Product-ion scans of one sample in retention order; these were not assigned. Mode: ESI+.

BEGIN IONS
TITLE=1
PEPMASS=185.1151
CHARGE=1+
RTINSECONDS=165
84.9598 52
102.9704 14
130.0207 8
134.0135 7
143.9965 12
157.9729 5
162.0071 18
185.1150 100
END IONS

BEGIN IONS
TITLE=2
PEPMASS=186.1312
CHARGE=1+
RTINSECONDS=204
61.0109 17
62.9902 6
75.0264 12
77.0056 8
79.0212 38
84.9600 9
93.0366 35
95.0158 25
107.0524 11
145.1047 14
163.1150 100
181.1257 6
END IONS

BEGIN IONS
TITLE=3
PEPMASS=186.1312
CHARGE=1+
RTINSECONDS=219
61.0108 16
62.9901 7
75.0263 9
77.0057 8
79.0212 42
81.0003 7
84.9598 10
93.0368 42
95.0159 26
107.0524 11
145.1041 16
163.1149 100
181.1257 7
END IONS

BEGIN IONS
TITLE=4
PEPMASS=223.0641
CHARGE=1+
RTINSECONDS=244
84.9599 9
91.0580 11
158.9536 8
176.9808 52
194.9914 17
199.9969 81
223.0638 100
END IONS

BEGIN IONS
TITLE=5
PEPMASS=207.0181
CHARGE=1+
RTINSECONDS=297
115.9642 100
133.9748 40
156.9906 5
165.9913 11
184.0018 20
END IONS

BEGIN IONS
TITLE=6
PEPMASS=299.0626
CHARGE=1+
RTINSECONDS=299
56.9109 5
85.9533 7
179.1487 9
185.1073 8
266.9147 9
285.0277 12
299.0623 100
END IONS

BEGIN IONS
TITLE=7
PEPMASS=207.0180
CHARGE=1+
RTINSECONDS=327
115.9641 100
133.9747 43
156.9908 6
165.9911 10
184.0016 22
END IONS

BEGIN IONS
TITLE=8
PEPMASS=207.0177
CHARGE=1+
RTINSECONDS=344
115.9641 100
116.9718 5
133.9746 45
156.9908 5
165.9909 9
184.0016 21
END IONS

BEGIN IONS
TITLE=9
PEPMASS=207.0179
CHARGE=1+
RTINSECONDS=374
115.9642 100
116.9720 5
133.9747 45
156.9909 6
165.9911 10
184.0017 22
END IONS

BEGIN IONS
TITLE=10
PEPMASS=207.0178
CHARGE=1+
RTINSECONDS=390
115.9641 100
133.9747 44
156.9908 6
165.9910 10
184.0016 22
END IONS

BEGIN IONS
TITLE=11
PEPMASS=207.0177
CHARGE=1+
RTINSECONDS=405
115.9641 100
116.9719 4
133.9747 43
156.9907 6
165.9910 10
184.0016 22
END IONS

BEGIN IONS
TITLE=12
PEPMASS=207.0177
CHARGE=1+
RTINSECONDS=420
115.9641 100
116.9719 5
133.9746 44
156.9907 6
165.9910 10
184.0016 21
END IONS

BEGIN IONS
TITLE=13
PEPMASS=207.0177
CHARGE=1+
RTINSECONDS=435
115.9641 100
133.9747 44
156.9908 6
165.9910 8
184.0017 21
END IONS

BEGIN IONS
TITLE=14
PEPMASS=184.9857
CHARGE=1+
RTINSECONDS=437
102.9543 5
114.9564 15
115.9640 9
116.9720 15
117.9799 25
120.9649 100
132.9669 11
133.9748 8
143.9809 42
152.9545 5
161.9699 10
END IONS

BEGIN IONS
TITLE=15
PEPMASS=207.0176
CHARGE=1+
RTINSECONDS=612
115.9642 100
116.9720 4
133.9747 42
156.9908 5
165.9911 10
184.0017 20
END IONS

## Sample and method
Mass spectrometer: Q Exactive
Run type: blank
Dataset: Pilot Data - Human Rheumatoid arthritis
Tags: blood serum, blood plasma, fecal, human, metabolomics
